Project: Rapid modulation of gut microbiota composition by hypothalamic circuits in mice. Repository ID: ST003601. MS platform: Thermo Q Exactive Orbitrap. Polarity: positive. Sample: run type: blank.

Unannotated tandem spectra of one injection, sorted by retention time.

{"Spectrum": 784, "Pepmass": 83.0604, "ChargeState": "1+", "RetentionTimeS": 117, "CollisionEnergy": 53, "mzs": [83.061], "intensities": [100.00]}

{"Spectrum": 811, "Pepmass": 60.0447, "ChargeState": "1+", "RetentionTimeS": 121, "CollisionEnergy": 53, "mzs": [60.045, 60.081], "intensities": [9.42, 100.00]}

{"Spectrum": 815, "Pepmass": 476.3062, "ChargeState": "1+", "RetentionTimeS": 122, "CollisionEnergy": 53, "mzs": [60.988, 72.906, 89.060, 92.000, 92.006, 99.960, 121.082, 261.934, 323.804, 459.279, 476.307], "intensities": [16.06, 14.31, 38.92, 36.11, 30.57, 13.23, 16.65, 16.66, 15.19, 52.29, 100.00]}

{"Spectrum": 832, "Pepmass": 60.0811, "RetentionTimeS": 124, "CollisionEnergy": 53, "mzs": [60.045, 60.081], "intensities": [8.57, 100.00]}

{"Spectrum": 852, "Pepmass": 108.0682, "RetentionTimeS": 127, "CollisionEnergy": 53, "mzs": [63.000, 72.081], "intensities": [100.00, 71.53]}

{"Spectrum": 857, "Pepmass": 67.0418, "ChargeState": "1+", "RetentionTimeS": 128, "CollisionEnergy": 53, "mzs": [52.525, 53.804, 60.295, 67.042], "intensities": [80.93, 100.00, 87.14, 88.11]}

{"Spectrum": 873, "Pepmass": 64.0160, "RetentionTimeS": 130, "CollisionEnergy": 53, "mzs": [51.160, 51.940, 56.181, 64.019], "intensities": [82.52, 88.13, 82.86, 100.00]}

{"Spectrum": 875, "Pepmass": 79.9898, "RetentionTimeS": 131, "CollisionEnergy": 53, "mzs": [67.055], "intensities": [100.00]}

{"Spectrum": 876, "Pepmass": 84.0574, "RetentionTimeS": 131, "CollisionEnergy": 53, "mzs": [56.050, 66.889], "intensities": [100.00, 36.83]}

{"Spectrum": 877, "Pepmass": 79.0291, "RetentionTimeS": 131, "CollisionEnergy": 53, "mzs": [52.019, 79.029], "intensities": [100.00, 9.76]}

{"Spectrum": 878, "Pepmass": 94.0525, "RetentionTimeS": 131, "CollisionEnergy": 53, "mzs": [51.961, 52.019, 94.052], "intensities": [51.60, 100.00, 62.62]}

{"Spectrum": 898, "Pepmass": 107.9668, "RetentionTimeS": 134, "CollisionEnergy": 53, "mzs": [63.000, 75.028, 94.900], "intensities": [100.00, 24.90, 28.58]}

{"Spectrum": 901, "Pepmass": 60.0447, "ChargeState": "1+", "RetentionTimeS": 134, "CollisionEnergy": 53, "mzs": [50.262, 53.590], "intensities": [78.96, 100.00]}

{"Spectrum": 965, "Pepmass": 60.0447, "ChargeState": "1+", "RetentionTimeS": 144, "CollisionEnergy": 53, "mzs": [60.045, 60.081], "intensities": [9.25, 100.00]}

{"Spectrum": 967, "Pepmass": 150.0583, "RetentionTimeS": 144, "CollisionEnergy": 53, "mzs": [56.050, 61.011, 104.053, 144.028], "intensities": [97.31, 100.00, 52.93, 45.00]}

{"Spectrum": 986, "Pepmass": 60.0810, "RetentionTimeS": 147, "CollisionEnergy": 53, "mzs": [60.045, 60.081], "intensities": [8.95, 100.00]}

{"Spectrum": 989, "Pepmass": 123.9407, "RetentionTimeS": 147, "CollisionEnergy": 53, "mzs": [59.068, 77.092, 92.000, 92.005], "intensities": [35.75, 100.00, 52.30, 26.67]}

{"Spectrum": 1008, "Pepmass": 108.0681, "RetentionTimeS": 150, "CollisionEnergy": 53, "mzs": [63.000], "intensities": [100.00]}

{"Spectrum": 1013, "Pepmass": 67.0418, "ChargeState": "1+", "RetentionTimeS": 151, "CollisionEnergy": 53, "mzs": [54.253, 60.236, 61.272], "intensities": [83.36, 100.00, 89.31]}

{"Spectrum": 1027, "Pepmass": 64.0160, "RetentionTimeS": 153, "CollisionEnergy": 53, "mzs": [50.144, 51.866, 53.041, 62.389], "intensities": [95.80, 89.15, 97.56, 100.00]}

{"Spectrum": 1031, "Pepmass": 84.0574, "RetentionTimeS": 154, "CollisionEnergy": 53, "mzs": [54.681, 56.050, 62.154, 65.431], "intensities": [27.52, 100.00, 30.62, 28.80]}

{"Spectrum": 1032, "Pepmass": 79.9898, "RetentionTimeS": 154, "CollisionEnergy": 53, "mzs": [58.870, 63.015], "intensities": [100.00, 98.36]}

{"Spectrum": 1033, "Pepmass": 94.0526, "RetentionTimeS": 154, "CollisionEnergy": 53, "mzs": [52.498, 68.568, 70.202, 71.868, 72.590, 87.384, 91.783, 92.003], "intensities": [36.69, 39.53, 36.50, 37.72, 37.89, 46.97, 51.17, 100.00]}

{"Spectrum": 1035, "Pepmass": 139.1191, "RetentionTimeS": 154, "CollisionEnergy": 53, "mzs": [64.979, 92.110, 93.045, 98.060, 121.040, 121.933, 121.961, 128.832, 139.122], "intensities": [30.22, 100.00, 37.60, 92.48, 87.21, 35.91, 32.98, 43.29, 36.89]}

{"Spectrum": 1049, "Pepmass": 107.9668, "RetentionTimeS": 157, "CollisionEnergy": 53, "mzs": [51.923, 63.000, 72.081, 92.004, 94.069], "intensities": [17.33, 100.00, 30.65, 52.02, 25.60]}

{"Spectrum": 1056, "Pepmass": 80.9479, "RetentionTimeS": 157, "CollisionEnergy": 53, "mzs": [53.998, 54.034], "intensities": [46.34, 100.00]}

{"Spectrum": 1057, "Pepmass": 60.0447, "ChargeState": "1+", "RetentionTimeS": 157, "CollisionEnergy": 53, "mzs": [58.586, 59.160], "intensities": [90.38, 100.00]}

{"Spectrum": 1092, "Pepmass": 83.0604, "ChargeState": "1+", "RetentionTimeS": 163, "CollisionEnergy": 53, "mzs": [50.399, 83.060], "intensities": [32.25, 100.00]}

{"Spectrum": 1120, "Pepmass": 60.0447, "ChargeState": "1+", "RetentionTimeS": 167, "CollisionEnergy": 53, "mzs": [57.900, 60.045], "intensities": [6.33, 100.00]}

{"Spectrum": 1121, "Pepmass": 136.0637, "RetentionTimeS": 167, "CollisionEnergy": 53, "mzs": [67.029, 84.945, 89.055, 91.055, 92.024, 100.903, 119.035, 136.062], "intensities": [9.59, 6.81, 10.32, 9.34, 9.04, 7.22, 26.22, 100.00]}

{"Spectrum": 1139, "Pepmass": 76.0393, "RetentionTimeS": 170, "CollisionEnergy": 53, "mzs": [50.276, 50.347, 51.572, 58.065], "intensities": [23.89, 27.95, 23.58, 100.00]}

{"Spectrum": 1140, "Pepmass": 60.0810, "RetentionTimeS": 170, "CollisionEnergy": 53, "mzs": [60.045, 60.081], "intensities": [9.38, 100.00]}

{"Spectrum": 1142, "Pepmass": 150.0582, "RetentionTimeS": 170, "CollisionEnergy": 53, "mzs": [56.050, 61.011, 92.003, 104.053], "intensities": [63.53, 61.57, 100.00, 50.24]}

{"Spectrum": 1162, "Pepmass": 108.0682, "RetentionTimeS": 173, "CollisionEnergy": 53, "mzs": [63.000, 65.039, 67.055, 68.926, 72.081, 77.065, 92.050, 93.057], "intensities": [86.51, 82.36, 100.00, 31.68, 30.45, 26.02, 37.72, 62.05]}

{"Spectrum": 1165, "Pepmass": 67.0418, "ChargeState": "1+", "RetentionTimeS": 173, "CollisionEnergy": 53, "mzs": [51.376], "intensities": [100.00]}

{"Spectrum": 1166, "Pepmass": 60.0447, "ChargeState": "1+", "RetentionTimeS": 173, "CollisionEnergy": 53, "mzs": [50.542, 57.874], "intensities": [87.11, 100.00]}

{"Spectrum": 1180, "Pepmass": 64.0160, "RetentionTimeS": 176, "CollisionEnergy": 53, "mzs": [64.018], "intensities": [100.00]}

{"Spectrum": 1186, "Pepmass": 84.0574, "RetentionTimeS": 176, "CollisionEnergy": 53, "mzs": [53.003, 56.050], "intensities": [35.09, 100.00]}

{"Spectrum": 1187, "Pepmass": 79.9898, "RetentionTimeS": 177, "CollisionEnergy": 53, "mzs": [50.901, 69.253], "intensities": [87.03, 100.00]}

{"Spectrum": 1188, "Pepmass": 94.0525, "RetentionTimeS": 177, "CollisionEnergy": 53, "mzs": [52.019, 67.238, 79.103, 81.542, 84.861, 90.445], "intensities": [100.00, 47.34, 48.71, 46.36, 41.02, 39.67]}

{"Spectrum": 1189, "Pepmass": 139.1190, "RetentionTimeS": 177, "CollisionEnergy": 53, "mzs": [90.026, 92.003, 92.110, 93.045, 98.060, 121.040], "intensities": [25.20, 30.08, 100.00, 54.35, 79.05, 87.84]}

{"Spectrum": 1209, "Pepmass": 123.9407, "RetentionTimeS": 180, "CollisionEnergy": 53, "mzs": [59.068, 64.925, 77.091], "intensities": [33.71, 31.49, 100.00]}

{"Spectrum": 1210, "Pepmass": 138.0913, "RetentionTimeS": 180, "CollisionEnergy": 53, "mzs": [62.163, 62.638, 63.304, 74.246, 121.065, 138.092], "intensities": [16.91, 19.97, 20.81, 16.77, 57.13, 100.00]}

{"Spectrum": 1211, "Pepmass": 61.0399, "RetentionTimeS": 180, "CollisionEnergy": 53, "mzs": [53.786, 57.017, 61.040], "intensities": [21.45, 24.10, 100.00]}

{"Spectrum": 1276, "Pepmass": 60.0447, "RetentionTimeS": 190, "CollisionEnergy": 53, "mzs": [60.045, 60.081], "intensities": [7.89, 100.00]}

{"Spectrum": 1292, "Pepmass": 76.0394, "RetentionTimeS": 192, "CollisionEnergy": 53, "mzs": [50.681, 58.065, 58.988], "intensities": [34.45, 100.00, 35.33]}

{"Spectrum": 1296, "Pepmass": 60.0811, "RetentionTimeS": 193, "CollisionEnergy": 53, "mzs": [60.045, 60.081], "intensities": [8.45, 100.00]}

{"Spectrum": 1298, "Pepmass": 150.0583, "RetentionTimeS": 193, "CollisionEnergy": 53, "mzs": [56.050, 61.011, 92.001, 92.006, 102.055, 104.053, 111.878, 135.988], "intensities": [93.46, 100.00, 96.58, 61.08, 50.10, 84.18, 45.56, 43.31]}

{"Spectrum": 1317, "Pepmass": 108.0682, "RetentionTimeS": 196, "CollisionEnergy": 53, "mzs": [63.000, 65.039, 67.054, 72.081], "intensities": [100.00, 57.62, 54.16, 47.40]}

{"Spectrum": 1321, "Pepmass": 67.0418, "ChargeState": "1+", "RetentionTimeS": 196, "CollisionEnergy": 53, "mzs": [56.471, 57.391], "intensities": [99.23, 100.00]}

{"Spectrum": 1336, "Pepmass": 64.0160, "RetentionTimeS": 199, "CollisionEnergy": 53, "mzs": [52.682, 58.995, 60.469, 64.018], "intensities": [72.41, 66.50, 64.70, 100.00]}

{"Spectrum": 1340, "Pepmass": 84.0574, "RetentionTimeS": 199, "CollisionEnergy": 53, "mzs": [53.003, 56.050], "intensities": [28.93, 100.00]}

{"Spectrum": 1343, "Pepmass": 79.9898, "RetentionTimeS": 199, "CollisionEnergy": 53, "mzs": [52.522, 58.137, 58.819, 60.247], "intensities": [78.08, 91.04, 100.00, 88.02]}

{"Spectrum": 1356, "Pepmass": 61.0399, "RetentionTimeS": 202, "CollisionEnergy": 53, "mzs": [56.394, 61.040], "intensities": [4.43, 100.00]}

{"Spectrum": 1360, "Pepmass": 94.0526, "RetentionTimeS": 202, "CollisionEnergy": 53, "mzs": [52.354, 71.881, 72.453], "intensities": [86.65, 97.04, 100.00]}

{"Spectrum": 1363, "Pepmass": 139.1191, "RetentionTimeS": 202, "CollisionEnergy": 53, "mzs": [72.937, 92.001, 92.005, 92.110, 98.060, 121.040], "intensities": [27.95, 52.20, 39.72, 98.54, 100.00, 75.63]}

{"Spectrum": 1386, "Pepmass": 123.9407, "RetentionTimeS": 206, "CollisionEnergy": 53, "mzs": [51.977, 59.068, 77.091, 79.054, 92.002, 96.087], "intensities": [19.27, 39.09, 100.00, 24.30, 27.69, 22.85]}

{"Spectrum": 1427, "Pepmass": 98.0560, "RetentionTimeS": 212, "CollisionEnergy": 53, "mzs": [57.891, 62.033, 70.065], "intensities": [39.32, 44.62, 100.00]}

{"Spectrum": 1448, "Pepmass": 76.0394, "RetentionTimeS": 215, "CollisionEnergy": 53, "mzs": [54.367, 58.065, 59.474, 64.309, 65.784, 70.561, 70.567, 70.624, 73.213], "intensities": [29.30, 100.00, 22.91, 28.47, 24.67, 26.34, 27.20, 23.41, 22.45]}

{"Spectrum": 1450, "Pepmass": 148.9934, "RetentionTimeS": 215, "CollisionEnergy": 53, "mzs": [51.447, 55.323, 66.259, 69.798, 82.271, 83.125, 84.776, 86.916, 108.081], "intensities": [47.56, 42.68, 53.56, 54.74, 57.03, 63.28, 55.86, 64.70, 100.00]}

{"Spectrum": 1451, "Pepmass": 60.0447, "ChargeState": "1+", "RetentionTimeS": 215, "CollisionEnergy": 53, "mzs": [51.960, 60.045], "intensities": [6.82, 100.00]}

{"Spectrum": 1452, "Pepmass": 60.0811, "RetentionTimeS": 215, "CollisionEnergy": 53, "mzs": [60.045, 60.081], "intensities": [9.53, 100.00]}

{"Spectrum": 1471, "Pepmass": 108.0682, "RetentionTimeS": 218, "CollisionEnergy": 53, "mzs": [63.000, 65.039, 67.054, 72.081, 93.057], "intensities": [100.00, 80.71, 77.22, 46.38, 68.91]}

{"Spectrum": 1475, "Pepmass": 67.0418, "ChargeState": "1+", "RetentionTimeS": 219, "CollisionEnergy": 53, "mzs": [51.959, 64.780], "intensities": [100.00, 88.95]}

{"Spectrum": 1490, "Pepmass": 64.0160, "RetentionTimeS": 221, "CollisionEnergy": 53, "mzs": [64.018], "intensities": [100.00]}

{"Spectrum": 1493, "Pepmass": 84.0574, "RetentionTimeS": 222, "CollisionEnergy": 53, "mzs": [53.003, 56.050], "intensities": [26.20, 100.00]}

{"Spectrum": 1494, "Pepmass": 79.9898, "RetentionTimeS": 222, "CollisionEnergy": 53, "mzs": [54.174, 54.787, 59.398, 77.229], "intensities": [91.99, 82.67, 95.61, 100.00]}

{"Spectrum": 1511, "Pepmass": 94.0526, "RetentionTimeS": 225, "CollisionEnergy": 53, "mzs": [50.090, 52.019, 53.080], "intensities": [40.36, 100.00, 43.90]}

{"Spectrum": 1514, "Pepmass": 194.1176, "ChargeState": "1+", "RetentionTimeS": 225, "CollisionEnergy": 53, "mzs": [58.065, 67.054, 95.050, 107.049, 108.081, 117.021, 118.155, 135.044, 136.076, 137.084, 149.061, 194.118], "intensities": [6.11, 7.51, 7.28, 15.53, 40.16, 5.57, 5.66, 14.87, 100.00, 6.25, 6.48, 42.07]}

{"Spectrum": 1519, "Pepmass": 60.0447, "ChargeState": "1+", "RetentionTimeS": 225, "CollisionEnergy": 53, "mzs": [50.196], "intensities": [100.00]}

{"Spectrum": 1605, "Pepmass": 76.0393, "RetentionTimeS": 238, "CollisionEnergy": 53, "mzs": [55.038, 58.065], "intensities": [31.01, 100.00]}

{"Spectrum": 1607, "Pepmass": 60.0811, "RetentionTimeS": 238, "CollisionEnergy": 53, "mzs": [60.045, 60.081], "intensities": [9.66, 100.00]}

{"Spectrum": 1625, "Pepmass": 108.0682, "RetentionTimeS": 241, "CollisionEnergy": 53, "mzs": [52.814, 63.000, 80.816, 88.610], "intensities": [37.35, 100.00, 52.51, 55.16]}

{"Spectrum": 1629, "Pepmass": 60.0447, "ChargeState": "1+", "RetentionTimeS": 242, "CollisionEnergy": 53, "mzs": [60.045, 60.081], "intensities": [9.11, 100.00]}

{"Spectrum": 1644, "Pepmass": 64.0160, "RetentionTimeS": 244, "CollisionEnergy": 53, "mzs": [57.445, 60.043], "intensities": [100.00, 90.23]}

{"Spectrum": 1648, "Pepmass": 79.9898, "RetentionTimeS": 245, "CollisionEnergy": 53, "mzs": [52.746, 57.097, 68.104, 73.780], "intensities": [88.25, 72.36, 100.00, 88.32]}

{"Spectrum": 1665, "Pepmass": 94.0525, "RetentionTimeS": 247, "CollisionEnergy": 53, "mzs": [52.019, 64.670, 85.263], "intensities": [100.00, 79.72, 79.38]}

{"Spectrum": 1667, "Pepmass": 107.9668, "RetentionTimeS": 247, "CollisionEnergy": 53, "mzs": [54.956, 56.028, 63.000, 72.081, 99.892], "intensities": [24.84, 30.70, 100.00, 36.76, 39.75]}

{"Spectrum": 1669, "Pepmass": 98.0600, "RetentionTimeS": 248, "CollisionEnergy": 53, "mzs": [70.065, 98.060], "intensities": [12.43, 100.00]}

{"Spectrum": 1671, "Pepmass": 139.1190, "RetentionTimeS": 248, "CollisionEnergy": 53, "mzs": [92.110, 93.045, 98.060, 121.040], "intensities": [100.00, 31.59, 51.07, 78.27]}

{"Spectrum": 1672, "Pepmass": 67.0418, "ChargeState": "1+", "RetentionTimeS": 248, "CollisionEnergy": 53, "mzs": [50.279, 52.845, 53.167, 56.745, 58.033], "intensities": [100.00, 95.83, 95.83, 94.81, 91.06]}

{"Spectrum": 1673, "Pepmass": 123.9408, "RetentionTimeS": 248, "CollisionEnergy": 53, "mzs": [59.068, 77.091, 83.061, 92.045, 96.073], "intensities": [26.04, 100.00, 30.95, 23.69, 22.56]}

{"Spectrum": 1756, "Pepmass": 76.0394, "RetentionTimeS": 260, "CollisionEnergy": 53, "mzs": [53.191, 58.065, 58.354, 61.243, 65.976], "intensities": [33.76, 100.00, 39.97, 36.11, 45.95]}

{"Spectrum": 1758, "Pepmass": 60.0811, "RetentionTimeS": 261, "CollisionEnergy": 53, "mzs": [60.045, 60.081], "intensities": [8.74, 100.00]}

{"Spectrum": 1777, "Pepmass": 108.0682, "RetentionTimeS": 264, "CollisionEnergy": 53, "mzs": [52.948, 63.000], "intensities": [21.43, 100.00]}

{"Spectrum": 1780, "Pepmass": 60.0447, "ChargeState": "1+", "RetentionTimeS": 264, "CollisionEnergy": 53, "mzs": [55.035, 60.045], "intensities": [6.43, 100.00]}

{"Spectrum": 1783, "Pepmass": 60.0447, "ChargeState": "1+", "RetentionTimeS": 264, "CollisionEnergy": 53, "mzs": [54.040, 54.082, 57.769, 58.118], "intensities": [88.43, 84.38, 89.75, 100.00]}

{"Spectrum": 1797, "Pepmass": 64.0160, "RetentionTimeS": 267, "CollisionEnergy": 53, "mzs": [52.881, 62.496, 64.018], "intensities": [54.25, 58.69, 100.00]}

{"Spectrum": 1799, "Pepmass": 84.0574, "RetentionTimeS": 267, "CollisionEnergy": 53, "mzs": [56.050, 62.119, 77.787], "intensities": [100.00, 24.44, 26.97]}

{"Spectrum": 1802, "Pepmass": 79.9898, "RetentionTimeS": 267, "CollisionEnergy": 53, "mzs": [51.257, 51.649, 52.746, 54.145, 56.929, 61.508, 67.107, 67.562, 68.555, 74.392], "intensities": [76.49, 90.16, 75.80, 66.53, 77.12, 87.53, 88.56, 87.70, 82.38, 100.00]}

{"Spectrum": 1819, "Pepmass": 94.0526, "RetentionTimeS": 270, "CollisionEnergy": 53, "mzs": [52.019, 56.400, 56.577, 56.602, 65.289, 94.053], "intensities": [84.01, 61.25, 63.79, 61.75, 70.22, 100.00]}
